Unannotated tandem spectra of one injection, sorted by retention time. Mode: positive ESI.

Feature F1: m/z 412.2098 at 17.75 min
mz	286.1512	284.1280	242.1192	242.1082	240.0999	215.1075
rel. int.	18	54	33	17	100	47

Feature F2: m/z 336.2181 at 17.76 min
mz	336.2213	249.0936	230.8897	222.1106	204.1003	201.0808	133.0902	132.0865	86.1017
rel. int.	49	8	7	66	100	7	49	11	4

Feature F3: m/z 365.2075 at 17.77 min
mz	365.2087	347.1005	236.1282	235.1229	234.1132	233.1144	231.8922	200.9207	182.9099	160.1289	136.0755	86.1030
rel. int.	64	20	100	40	30	4	4	4	4	42	37	2

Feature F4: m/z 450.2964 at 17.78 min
mz	404.2923	156.0771	110.0703
rel. int.	51	16	100

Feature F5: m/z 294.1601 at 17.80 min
mz	266.1632	266.1307	222.1342	184.1119	172.8670	172.1103	171.1009	170.0993	169.0910	168.0832	159.0666	157.0938	157.0824	156.0794	155.0876	154.0637	129.0702	128.0590	106.0647	95.0617	68.0489
rel. int.	100	5	3	56	3	26	3	13	7	5	1	8	11	12	3	9	4	2	2	33	4

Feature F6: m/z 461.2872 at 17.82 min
mz	416.2184	415.1552	278.2320	207.0896
rel. int.	41	27	100	19

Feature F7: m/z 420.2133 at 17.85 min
mz	420.2108	376.0978	374.1489	360.1249	360.0553	289.1047	261.1209	259.1255	246.1058	229.0439	216.8549	211.1408	150.0191	149.0250	146.0562	144.0391	127.8872	120.0854	86.0988	71.0878
rel. int.	80	14	5	9	18	12	6	15	19	25	14	100	9	35	3	11	5	3	22	12

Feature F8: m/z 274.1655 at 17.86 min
mz	240.1382	201.0431	199.0339	171.0318	165.0659	148.0605	130.0532	130.0435	84.9599	84.0448	72.0837	57.0734
rel. int.	9	100	8	6	4	5	16	10	7	30	7	14

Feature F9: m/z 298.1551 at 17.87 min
mz	298.1576	282.0565	281.1375	265.0220	253.1370	249.9811	225.1406	199.0899	183.0911	182.0602	171.0899	169.0793	156.0800	154.0659	144.0821	143.0707	130.0636	128.0486	127.0516	115.0558	72.0836	55.0578
rel. int.	73	57	16	9	31	27	10	43	13	91	34	20	28	100	80	22	38	19	9	9	8	8

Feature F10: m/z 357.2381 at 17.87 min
mz	268.9964	209.0704	198.1449	180.1320	170.0961	115.0441	113.0555	87.0458	86.0984	73.0514
rel. int.	71	83	40	19	37	92	23	40	100	37

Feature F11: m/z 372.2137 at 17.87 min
mz	356.0870	356.0649	331.0100	282.0557	268.9895	268.0021	266.9996	265.0220	251.9654	250.9656	249.9854	248.9809	207.9842	207.0338	198.1528	178.9681	134.0172	133.0159	130.0565	84.0483	74.0502	73.0504
rel. int.	11	44	8	45	7	100	67	10	71	19	40	20	8	6	19	10	8	8	5	10	18	47

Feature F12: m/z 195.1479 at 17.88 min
mz	139.0879	136.0479	135.0467	123.0539	108.0532	107.0513	96.0695	78.0412	69.0464	58.0676	55.0594
rel. int.	51	100	58	32	52	48	14	25	24	11	5

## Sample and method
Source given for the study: vinegar
Acquired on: Agilent 5977B,  TripleTOF5600
Sample: material: commercial vinegar
Data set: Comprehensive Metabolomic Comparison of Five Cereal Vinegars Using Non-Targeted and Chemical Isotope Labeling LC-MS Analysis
